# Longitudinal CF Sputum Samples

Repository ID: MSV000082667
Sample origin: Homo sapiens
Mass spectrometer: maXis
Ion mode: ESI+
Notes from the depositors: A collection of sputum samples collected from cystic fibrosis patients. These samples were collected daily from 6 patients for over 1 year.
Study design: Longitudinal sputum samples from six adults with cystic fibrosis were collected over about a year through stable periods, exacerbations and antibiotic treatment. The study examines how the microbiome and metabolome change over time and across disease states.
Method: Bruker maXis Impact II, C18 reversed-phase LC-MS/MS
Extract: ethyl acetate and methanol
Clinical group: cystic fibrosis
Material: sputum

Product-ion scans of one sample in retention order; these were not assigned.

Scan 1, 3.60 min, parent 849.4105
big peaks (above 30% of base peak)	849.4059, 348.1672, 502.2542, 110.0674, 320.1744
mid-size peaks (5-30%)	560.2504, 213.0867, 349.1715, 314.1387, 484.2422, 503.2559, 639.3087, 371.1577, 185.0903

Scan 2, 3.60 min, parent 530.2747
big peaks (above 30% of base peak)	530.2742, 268.1413, 120.0785
mid-size peaks (5-30%)	110.0693, 116.0672, 129.0994, 251.1157, 70.0604, 433.2219, 86.0916, 209.0916, 136.0738, 115.0845, 269.1391

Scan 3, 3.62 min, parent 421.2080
big peaks (above 30% of base peak)	129.0991, 284.1248, 136.0726, 86.0929, 155.0793, 186.1218, 120.0770, 84.0765, 70.0599, 199.1800
mid-size peaks (5-30%)	187.1430, 218.1492, 397.2120, 166.0838

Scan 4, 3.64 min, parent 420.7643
big peaks (above 30% of base peak)	86.0918, 284.1244, 155.0803, 129.0990, 218.1501, 199.1784
mid-size peaks (5-30%)	70.0596, 127.0852, 143.1155, 147.1092, 397.2087, 300.1521, 102.0510, 285.1279

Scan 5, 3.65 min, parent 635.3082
big peaks (above 30% of base peak)	201.1218, 173.0901, 419.1612, 145.0949, 247.0748, 187.1067, 101.0670, 229.1189
mid-size peaks (5-30%)	328.1295, 104.0497, 215.1049, 357.1799, 318.1120, 346.1449

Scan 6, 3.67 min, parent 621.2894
big peaks (above 30% of base peak)	217.0801, 245.0766, 226.1555, 540.0068, 355.2012, 237.1202, 328.1142, 136.0732
mid-size peaks (5-30%)	346.1246, 129.1004, 286.1404, 201.1234, 181.0588, 249.1271

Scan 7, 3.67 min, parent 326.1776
big peaks (above 30% of base peak)	201.1225, 288.2039, 175.1169, 305.1615, 86.0928, 322.1889
mid-size peaks (5-30%)	115.0832, 84.0394, 70.0597, 253.1683, 74.0561, 112.0828, 120.0772, 289.2051

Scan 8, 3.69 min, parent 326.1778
big peaks (above 30% of base peak)	201.1226, 288.2030, 74.0548, 305.1626, 253.1668, 86.0923, 175.1181, 112.0828
mid-size peaks (5-30%)	70.0606, 84.0401, 115.0823, 120.0799, 156.1062, 322.1909

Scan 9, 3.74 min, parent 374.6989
big peaks (above 30% of base peak)	229.1544, 129.0992, 120.0780
mid-size peaks (5-30%)	86.0912, 102.0509, 181.0594, 217.0806, 84.0407, 84.0760, 70.0600, 357.2502, 136.0370, 157.0589, 230.1595

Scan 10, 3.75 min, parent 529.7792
big peaks (above 30% of base peak)	120.0782, 166.0840, 249.1233
mid-size peaks (5-30%)	116.0697, 277.1184, 86.0932, 129.0980, 201.1232, 102.0503, 268.1371, 199.0686, 253.1181, 84.0401, 235.1075

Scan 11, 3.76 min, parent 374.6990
big peaks (above 30% of base peak)	129.0994, 229.1546, 120.0774, 70.0601, 84.0761
mid-size peaks (5-30%)	102.0511, 84.0395, 217.0797, 88.0341, 86.0928, 139.0501, 154.0483, 286.1566, 172.0584

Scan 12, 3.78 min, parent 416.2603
big peaks (above 30% of base peak)	156.0752, 355.2834, 86.0918, 383.2780, 110.0682, 242.1975, 70.0600, 129.1002
mid-size peaks (5-30%)	225.1712, 157.1054, 270.1932, 284.1259, 155.0798, 356.2888

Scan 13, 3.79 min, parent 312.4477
big peaks (above 30% of base peak)	110.0680, 156.0739, 242.1978, 86.0916, 157.1063, 129.0998, 70.0604, 225.1707, 270.1929, 155.0793, 112.0843
mid-size peaks (5-30%)	231.1240, 284.1252, 183.1475

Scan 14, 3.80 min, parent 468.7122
big peaks (above 30% of base peak)	159.0896, 170.0583, 129.0987, 132.0773
mid-size peaks (5-30%)	104.0484, 84.0767, 130.0639, 240.1338, 86.0927, 160.0924, 260.1960, 400.1138, 190.0668, 171.0665

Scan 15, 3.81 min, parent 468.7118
big peaks (above 30% of base peak)	159.0895, 170.0588, 129.0991, 132.0774, 84.0751, 130.0625
mid-size peaks (5-30%)	190.0657, 240.1332, 104.0484, 120.0782, 86.0921, 136.0730, 260.1983, 160.0935

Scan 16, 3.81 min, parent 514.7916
big peaks (above 30% of base peak)	86.0923, 215.1380, 243.1331, 186.1216, 244.0946
mid-size peaks (5-30%)	214.1192, 460.2455, 102.0521, 72.0752, 253.1661, 226.0806, 443.2289, 343.1674, 357.1833

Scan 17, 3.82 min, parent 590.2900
big peaks (above 30% of base peak)	136.0732, 239.1123, 182.0804, 340.1620, 322.1497
mid-size peaks (5-30%)	165.0538, 439.2325, 421.2192, 193.0971, 137.0762, 102.0512, 183.1475, 348.1685, 240.1119

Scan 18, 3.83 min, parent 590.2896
big peaks (above 30% of base peak)	136.0737, 239.1121, 182.0803, 340.1633
mid-size peaks (5-30%)	165.0520, 322.1537, 439.2267, 421.2169, 102.0505, 183.1494, 235.1065, 193.0943, 86.0907, 110.0677

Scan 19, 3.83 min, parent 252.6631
big peaks (above 30% of base peak)	129.0991, 120.0774, 84.0764, 70.0595
mid-size peaks (5-30%)	197.1659, 166.0859, 121.0805, 86.0923, 224.1774, 130.1041, 242.1944, 225.1650, 167.0896, 181.1269

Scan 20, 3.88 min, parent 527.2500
big peaks (above 30% of base peak)	86.0925, 276.0426, 120.0773, 70.0600, 136.0731
mid-size peaks (5-30%)	129.0992, 110.0674, 201.1228, 185.1274, 155.0806, 102.0517, 84.0765, 300.1574, 222.0945

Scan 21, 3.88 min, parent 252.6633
big peaks (above 30% of base peak)	156.0091, 108.0408
mid-size peaks (5-30%)	92.0449, 160.0858, 99.0511, 93.0528, 147.0766, 188.0824, 109.0433, 157.0123
small peaks (below 5%)	146.0684, 65.0328, 96.0418, 148.0812

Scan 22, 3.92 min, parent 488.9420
big peaks (above 30% of base peak)	136.0736, 86.0921
mid-size peaks (5-30%)	130.0838, 70.0591, 265.1179, 147.1104, 201.1251, 129.1012, 143.1174, 393.1770, 293.1112, 117.0618, 260.1954, 110.0686

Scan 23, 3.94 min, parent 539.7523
big peaks (above 30% of base peak)	188.0690, 136.0735, 345.1654, 235.1201, 86.0921, 84.0407, 70.0604, 120.0774
mid-size peaks (5-30%)	183.1488, 363.1765, 205.0924, 226.1197, 146.0608, 215.1412

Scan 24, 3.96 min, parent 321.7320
big peaks (above 30% of base peak)	86.0922, 143.1151
mid-size peaks (5-30%)	130.0843, 147.1120, 246.1821, 199.1795, 185.1624, 129.1006, 84.0771, 225.1000, 72.0757, 227.1720, 200.1850
small peaks (below 5%)	87.0946

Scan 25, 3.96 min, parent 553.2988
big peaks (above 30% of base peak)	201.1227, 297.1554, 325.1504
mid-size peaks (5-30%)	306.1447, 86.0929, 129.0994, 229.1182, 166.0841, 113.0658, 116.0677, 120.0774, 202.1240, 298.1615, 115.0835

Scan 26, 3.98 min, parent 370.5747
big peaks (above 30% of base peak)	355.2821, 86.0922, 242.1977, 155.0794, 284.1247, 225.1701, 270.1930, 157.1065, 70.0604, 112.0827
mid-size peaks (5-30%)	129.0991, 187.0703, 218.1498, 269.2082

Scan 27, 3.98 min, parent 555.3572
big peaks (above 30% of base peak)	147.1106, 129.0995, 496.3615, 297.1570, 555.3582, 86.0913, 218.1490, 130.0832, 468.3677, 284.1255, 102.0511, 225.1693, 84.0760, 383.2771

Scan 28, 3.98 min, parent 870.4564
big peaks (above 30% of base peak)	628.3304, 398.1687, 497.2357, 287.1350
mid-size peaks (5-30%)	629.3313, 213.0873, 370.1743, 870.4601, 640.2962, 399.1720, 270.1095, 498.2393, 469.2457, 186.0888

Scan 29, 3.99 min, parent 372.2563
big peaks (above 30% of base peak)	355.2822, 86.0925, 155.0792, 284.1247, 242.1973, 270.1933, 157.1059, 225.1703, 70.0604, 112.0834
mid-size peaks (5-30%)	356.2861, 129.0992, 218.1506, 127.0846

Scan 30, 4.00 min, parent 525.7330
big peaks (above 30% of base peak)	129.0999, 159.0893, 130.0622, 273.1349, 84.0755, 240.1341, 169.0734, 104.0484, 170.0583
mid-size peaks (5-30%)	256.1069, 239.0822, 199.0854, 260.1956, 86.0915

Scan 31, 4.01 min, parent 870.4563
big peaks (above 30% of base peak)	398.1691, 628.3277, 497.2372, 629.3350
mid-size peaks (5-30%)	370.1733, 287.1332, 213.0845, 469.2397, 640.2871, 870.4584, 399.1687, 270.1095, 301.1157, 380.1573

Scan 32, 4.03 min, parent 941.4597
big peaks (above 30% of base peak)	741.3440, 211.1422, 374.2092, 183.1478, 503.2532, 742.3524, 293.1126
mid-size peaks (5-30%)	531.2114, 298.1748, 136.0733, 350.1319, 504.2498, 201.1197, 173.1259

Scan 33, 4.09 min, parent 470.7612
big peaks (above 30% of base peak)	120.0777
mid-size peaks (5-30%)	248.1603, 86.0930, 446.2657, 207.1127, 181.0968, 233.1633, 349.2063, 84.0758, 129.0989, 147.1109, 282.1395, 130.0836, 70.0611

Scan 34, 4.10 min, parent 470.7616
big peaks (above 30% of base peak)	120.0775
mid-size peaks (5-30%)	86.0917, 233.1664, 248.1607, 446.2605, 207.1107, 147.1129, 282.1468, 171.1120, 181.0939, 349.2076, 199.1090, 121.0788, 136.0727

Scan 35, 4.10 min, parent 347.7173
big peaks (above 30% of base peak)	251.1508, 110.0682, 223.1548, 86.0915, 344.1731
mid-size peaks (5-30%)	178.1331, 132.0986, 302.1625, 224.1578, 138.0634, 250.1678, 233.1388, 176.1090, 84.0394

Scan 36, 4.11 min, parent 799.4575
big peaks (above 30% of base peak)	300.1556, 399.2255, 187.1064
mid-size peaks (5-30%)	86.0920, 213.1603, 400.2298, 314.2067, 187.0691, 272.1613, 613.3604, 288.1550, 512.3107, 500.2720, 401.2028

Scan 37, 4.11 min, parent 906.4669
big peaks (above 30% of base peak)	906.4678
mid-size peaks (5-30%)	677.3954, 793.3723, 288.2062, 889.4308, 343.1680, 794.3875, 230.0766, 227.0990, 678.4033, 564.3130, 120.0780, 400.2137, 277.1245

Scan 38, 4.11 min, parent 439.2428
big peaks (above 30% of base peak)	201.1227, 120.0782, 86.0918
mid-size peaks (5-30%)	229.1566, 156.1008, 260.2009, 147.1101, 101.0664, 390.1789, 198.0855, 234.1218, 129.0997, 243.1104, 181.0596

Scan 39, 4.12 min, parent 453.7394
big peaks (above 30% of base peak)	120.0781, 86.0920, 451.2331, 417.2470, 271.1773, 202.0820, 184.0712, 230.0775, 201.1228, 175.1172, 304.1635
mid-size peaks (5-30%)	185.0544, 143.0438, 249.1242

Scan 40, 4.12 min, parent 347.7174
big peaks (above 30% of base peak)	251.1513, 223.1557, 110.0677, 86.0913, 344.1763, 178.1324
mid-size peaks (5-30%)	132.0996, 302.1599, 252.1550, 233.1418, 268.1749, 87.0932, 120.0791, 111.0682

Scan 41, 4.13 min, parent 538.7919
big peaks (above 30% of base peak)	120.0779, 233.1649
mid-size peaks (5-30%)	244.0917, 251.1519, 110.0683, 141.1008, 86.0921, 186.1207, 298.1435, 121.0796, 169.0924, 474.2690, 70.0604, 223.1549

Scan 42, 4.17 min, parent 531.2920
big peaks (above 30% of base peak)	215.1393, 120.0780, 70.0604
mid-size peaks (5-30%)	86.0917, 84.0388, 442.2079, 459.2357, 216.1385, 101.0673, 431.2305, 230.1293, 385.1868, 273.1641, 113.0719

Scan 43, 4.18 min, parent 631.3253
big peaks (above 30% of base peak)	272.1758
mid-size peaks (5-30%)	159.0891, 187.0862, 255.1500, 273.1779, 227.1519, 315.1642, 219.1328, 201.1218, 300.1718, 144.0787, 200.1411, 86.0920, 312.1702

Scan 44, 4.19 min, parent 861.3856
big peaks (above 30% of base peak)	861.3840, 159.0895
mid-size peaks (5-30%)	136.0734, 120.0774, 86.0922, 70.0604, 130.0629, 112.0830, 141.1001, 854.1382, 854.3847, 856.8776
small peaks (below 5%)	115.0834, 850.1355

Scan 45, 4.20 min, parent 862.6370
big peaks (above 30% of base peak)	861.1359, 860.8836
mid-size peaks (5-30%)	159.0900, 136.0728, 120.0777, 86.0921, 130.0623, 862.6350, 854.3881, 70.0600, 856.8817, 141.1004, 857.1292, 854.1368

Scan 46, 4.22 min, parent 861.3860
big peaks (above 30% of base peak)	861.3857, 159.0899
mid-size peaks (5-30%)	136.0738, 120.0778, 86.0921, 70.0594, 130.0626, 112.0837, 141.1001, 850.3849, 853.8842, 857.1349, 115.0836, 854.1398

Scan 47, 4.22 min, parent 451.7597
big peaks (above 30% of base peak)	173.1268, 254.1624, 86.0911
mid-size peaks (5-30%)	237.1351, 185.1007, 401.2313, 373.2393, 302.1706, 384.2041, 174.1295, 70.0607, 195.1111, 113.0678, 212.1375

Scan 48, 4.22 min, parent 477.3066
big peaks (above 30% of base peak)	284.1237, 86.0921, 199.1783, 155.0804, 397.2086, 227.1727
mid-size peaks (5-30%)	218.1475, 369.2139, 147.1103, 120.0757, 300.1568, 256.1281, 129.0998, 468.2456

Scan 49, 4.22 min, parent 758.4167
big peaks (above 30% of base peak)	187.1056
mid-size peaks (5-30%)	188.1104, 86.0918, 288.1570, 70.0612, 215.1382, 229.1550, 201.0878, 357.1479, 130.0620, 173.0869, 155.0782, 199.1078, 120.0766

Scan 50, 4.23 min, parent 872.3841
big peaks (above 30% of base peak)	872.3818, 159.0910, 120.0776, 136.0727, 86.0918, 70.0609
mid-size peaks (5-30%)	130.0638, 843.6296, 112.0825, 843.3718, 867.8715, 843.1193, 861.3743, 844.1243

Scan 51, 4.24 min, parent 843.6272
big peaks (above 30% of base peak)	843.6270
mid-size peaks (5-30%)	159.0898, 120.0777, 136.0729, 86.0923, 70.0601, 130.0627, 112.0841, 141.1003, 839.1195, 832.3752, 832.8757, 836.3788, 839.3737

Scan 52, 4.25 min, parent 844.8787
big peaks (above 30% of base peak)	843.3768, 843.1249
mid-size peaks (5-30%)	159.0899, 120.0779, 136.0735, 86.0919, 70.0598, 844.8752, 130.0623, 832.6257, 112.0844, 836.6254
small peaks (below 5%)	839.1227, 832.8734

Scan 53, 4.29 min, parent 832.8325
big peaks (above 30% of base peak)	229.1538
mid-size peaks (5-30%)	86.0916, 230.1555, 245.0776, 541.2262, 340.1561, 455.1846, 70.0605, 513.2305, 699.2433, 656.2454, 409.1725, 442.1535
small peaks (below 5%)	360.1056

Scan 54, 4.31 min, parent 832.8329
big peaks (above 30% of base peak)	229.1538
mid-size peaks (5-30%)	70.0597, 455.1773, 541.2352, 230.1565, 86.0946, 245.0726, 442.1555, 110.0668, 656.2623, 409.1743, 340.1525, 396.0976, 524.1920

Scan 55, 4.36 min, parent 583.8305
big peaks (above 30% of base peak)	212.1020, 129.0998, 86.0924, 325.1881, 186.1210, 84.0762, 200.1023, 515.2214
mid-size peaks (5-30%)	226.1210, 101.0669, 155.0794, 214.1177, 297.1552, 118.0836

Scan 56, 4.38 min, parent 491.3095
big peaks (above 30% of base peak)	86.0926, 468.3646, 225.1700, 383.2767, 253.1666, 155.0804, 366.2503
mid-size peaks (5-30%)	355.2823, 70.0605, 102.0506, 284.1256, 469.3678, 479.3354, 203.1383

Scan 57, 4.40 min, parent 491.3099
big peaks (above 30% of base peak)	86.0921, 468.3662, 225.1713, 383.2773, 284.1251, 355.2832, 102.0510
mid-size peaks (5-30%)	253.1662, 70.0604, 366.2501, 155.0800, 469.3697, 256.1280, 242.1981

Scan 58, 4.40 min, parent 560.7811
big peaks (above 30% of base peak)	223.1074, 251.1024, 380.1465
mid-size peaks (5-30%)	398.1689, 287.1353, 213.0863, 136.0725, 270.1112, 86.0924, 185.0920, 224.1104, 231.1694, 370.1727, 132.0985

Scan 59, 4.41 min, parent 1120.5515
big peaks (above 30% of base peak)	628.3306, 629.3357, 497.2373, 380.1468, 398.1689
mid-size peaks (5-30%)	1120.5496, 741.4118, 251.1016, 890.3900, 989.4560, 493.2335, 610.3253, 990.4579, 223.1054

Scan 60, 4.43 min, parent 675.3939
big peaks (above 30% of base peak)	300.1208, 318.1307, 171.0748
mid-size peaks (5-30%)	431.2130, 102.0520, 189.0860, 86.0916, 161.0895, 319.1350, 301.1218, 199.1798, 245.1853, 215.1385, 413.2041

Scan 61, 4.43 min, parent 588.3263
big peaks (above 30% of base peak)	120.0777, 233.1644, 86.0919
mid-size peaks (5-30%)	244.0928, 261.1595, 231.0985, 343.1620, 243.1356, 573.3363, 460.2543, 234.1663, 121.0791, 443.2292, 186.1242

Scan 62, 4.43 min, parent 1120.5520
big peaks (above 30% of base peak)	628.3315, 380.1447
mid-size peaks (5-30%)	629.3346, 497.2339, 398.1692, 1120.5612, 251.1033, 989.4559, 890.3945, 381.1480, 493.2289, 741.4174, 611.3068, 630.3403

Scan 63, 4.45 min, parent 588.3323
big peaks (above 30% of base peak)	231.0973, 203.1017, 86.0916, 120.0782
mid-size peaks (5-30%)	344.1812, 233.1645, 199.1808, 227.1755, 232.0983, 244.0936, 185.0928, 140.0694, 245.1850
small peaks (below 5%)	219.1468

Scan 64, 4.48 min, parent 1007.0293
big peaks (above 30% of base peak)	1007.0266, 585.3049
mid-size peaks (5-30%)	263.1355, 323.1708, 586.3071, 933.0023, 101.0666, 700.8895, 933.5012, 204.0837, 878.4258, 714.8814, 324.1713, 875.9693

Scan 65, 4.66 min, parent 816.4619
big peaks (above 30% of base peak)	272.1754, 315.1663, 297.1560, 300.1711, 86.0910
mid-size peaks (5-30%)	287.1696, 273.1781, 501.2492, 159.0896, 269.1610, 400.2573, 410.2423, 586.3293, 614.3292

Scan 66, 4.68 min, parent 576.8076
big peaks (above 30% of base peak)	120.0778, 219.1494
mid-size peaks (5-30%)	230.0766, 86.0925, 121.0803, 564.3148, 84.0750, 72.0755, 129.1001, 343.1611, 159.0899, 329.1487, 451.2310, 416.1889

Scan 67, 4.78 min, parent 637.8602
big peaks (above 30% of base peak)	120.0773, 219.1495, 247.1422, 86.0926
mid-size peaks (5-30%)	233.1629, 72.0758, 573.3332, 243.1332, 357.1806, 244.0922, 110.0679, 129.1007, 343.1657, 84.0750

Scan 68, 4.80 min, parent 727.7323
big peaks (above 30% of base peak)	187.1429, 86.0922, 120.0776
mid-size peaks (5-30%)	230.0759, 377.1441, 349.1513, 136.0728, 215.1395, 101.0671, 188.1449, 293.1128, 233.1278, 143.1167, 142.1202

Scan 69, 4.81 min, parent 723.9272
big peaks (above 30% of base peak)	187.1421, 120.0767, 86.0921
mid-size peaks (5-30%)	136.0728, 349.1505, 316.1521, 215.1372, 377.1483, 230.0773, 101.0690, 129.1001, 188.1470, 229.1550, 389.2220

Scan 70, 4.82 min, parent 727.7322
big peaks (above 30% of base peak)	187.1425, 120.0777, 86.0921
mid-size peaks (5-30%)	230.0758, 349.1524, 523.3236, 215.1383, 316.1511, 136.0722, 229.1535, 70.0597, 143.1178, 169.0932, 173.0524

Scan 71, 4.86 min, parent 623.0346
big peaks (above 30% of base peak)	540.0063, 623.0293, 86.0915, 475.9904, 477.9892, 129.0995, 393.9710, 289.9400
mid-size peaks (5-30%)	255.1673, 110.0671, 415.9744, 455.9815, 457.9967, 541.0173

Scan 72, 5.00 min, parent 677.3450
big peaks (above 30% of base peak)	120.0772, 202.0812, 174.0855, 349.1520
mid-size peaks (5-30%)	331.1403, 207.1112, 564.3184, 230.0760, 157.0573, 329.1472, 129.0654, 417.2458, 565.3182, 86.0915

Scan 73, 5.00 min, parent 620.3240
big peaks (above 30% of base peak)	207.1112, 540.0063, 235.1069, 120.0777
mid-size peaks (5-30%)	329.1504, 558.0178, 564.3185, 86.0924, 208.1167, 393.9665, 475.9814, 477.9913, 201.1237, 288.2044

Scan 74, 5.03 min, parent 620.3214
big peaks (above 30% of base peak)	540.0081, 207.1119, 477.9893, 558.0182, 120.0777
mid-size peaks (5-30%)	235.1077, 475.9944, 110.0678, 413.9742, 123.0408, 290.9295, 86.0903

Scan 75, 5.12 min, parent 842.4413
big peaks (above 30% of base peak)	120.0776, 276.1352, 165.1003
mid-size peaks (5-30%)	389.2229, 259.1090, 86.0927, 248.1338, 277.1371, 498.2678, 839.4686, 233.1642, 129.0992, 613.2985, 121.0819

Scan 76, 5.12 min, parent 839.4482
big peaks (above 30% of base peak)	120.0777, 276.1363, 389.2212
mid-size peaks (5-30%)	165.1031, 277.1372, 259.1082, 86.0914, 279.1687, 613.2950, 233.1675, 84.0760, 248.1359, 726.3870, 242.0845

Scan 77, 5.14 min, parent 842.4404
big peaks (above 30% of base peak)	276.1334, 120.0773, 165.0991
mid-size peaks (5-30%)	389.2210, 259.1049, 277.1381, 370.1747, 86.0917, 121.0834, 498.2653, 129.0986, 248.1402, 726.3791, 240.1344

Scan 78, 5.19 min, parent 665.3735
big peaks (above 30% of base peak)	173.1276, 86.0923, 169.0955
mid-size peaks (5-30%)	201.1217, 428.2846, 120.0770, 147.1093, 136.0737, 174.1300, 129.0981, 260.1986, 141.0996, 282.1823, 261.1237

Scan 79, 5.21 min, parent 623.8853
big peaks (above 30% of base peak)	622.0297
mid-size peaks (5-30%)	540.0104, 477.9934, 187.1447, 622.0919, 110.0704, 86.0916, 393.9734, 558.0205
small peaks (below 5%)	475.9934, 247.1093, 369.2062, 120.0780

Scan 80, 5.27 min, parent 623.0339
big peaks (above 30% of base peak)	540.0084, 623.0359, 477.9909
mid-size peaks (5-30%)	558.0283, 455.9823, 305.1417, 393.9853, 475.9942, 371.9768, 494.0062

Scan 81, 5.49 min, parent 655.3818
big peaks (above 30% of base peak)	246.0900, 359.1729, 212.1014, 86.0923
mid-size peaks (5-30%)	442.2654, 280.1692, 185.0907, 325.1877, 104.0490, 228.1298, 360.1728, 167.0791, 247.0933, 472.2644

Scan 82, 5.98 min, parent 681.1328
big peaks (above 30% of base peak)	86.0922, 136.0725, 129.0992
mid-size peaks (5-30%)	120.0771, 258.1463, 199.1769, 145.0588, 214.1164, 110.0695, 575.3425, 672.4007, 123.0372, 456.2487, 249.1574

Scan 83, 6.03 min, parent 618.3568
big peaks (above 30% of base peak)	86.0913, 540.0070, 120.0764, 405.1729, 258.1098, 393.9673
mid-size peaks (5-30%)	262.1152, 231.1708, 519.2245, 207.0565, 101.0684, 277.1181, 72.0722, 123.0779

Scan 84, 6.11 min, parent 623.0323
big peaks (above 30% of base peak)	540.0030, 623.0301, 475.9937, 558.0226
mid-size peaks (5-30%)	455.9958, 415.9669, 393.9709, 123.0778, 477.9933, 123.0358, 323.1448, 541.0184, 379.1622, 179.0689

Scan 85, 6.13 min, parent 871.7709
big peaks (above 30% of base peak)	260.1057, 203.0853, 175.0881, 127.0824, 345.1965
mid-size peaks (5-30%)	104.0488, 86.0910, 716.8912, 143.1161, 120.0760, 246.0893, 373.1903, 717.3967, 831.9367

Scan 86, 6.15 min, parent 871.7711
big peaks (above 30% of base peak)	260.1073, 86.0922, 345.1983, 175.0900, 143.1146, 203.0847, 127.0839
mid-size peaks (5-30%)	104.0500, 717.4046, 831.4336, 120.0775, 373.1910, 302.1599, 716.8973

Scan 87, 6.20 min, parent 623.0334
big peaks (above 30% of base peak)	477.9839, 540.0072, 623.0339, 475.9957, 558.0233, 413.9744, 541.0120
mid-size peaks (5-30%)	309.1347, 323.1428, 137.0553, 455.9875

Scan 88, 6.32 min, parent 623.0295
big peaks (above 30% of base peak)	540.0046, 558.0153, 477.9905
mid-size peaks (5-30%)	393.9733, 475.9922, 181.0810

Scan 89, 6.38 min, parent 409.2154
big peaks (above 30% of base peak)	172.0370, 190.0497
mid-size peaks (5-30%)	353.1499, 335.1388, 281.0951, 164.1059, 173.0398, 191.0684
small peaks (below 5%)	179.1026, 139.0010, 354.1473, 123.0401, 336.1430

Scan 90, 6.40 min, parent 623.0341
big peaks (above 30% of base peak)	540.0045, 623.0315, 558.0190
mid-size peaks (5-30%)	476.0009, 123.0385, 289.9453, 477.9934, 455.9849, 393.9731

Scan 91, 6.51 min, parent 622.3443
big peaks (above 30% of base peak)	540.0018, 477.9882, 558.0199, 455.9847
mid-size peaks (5-30%)	393.9698, 86.0921, 475.9983, 413.9742, 99.0384
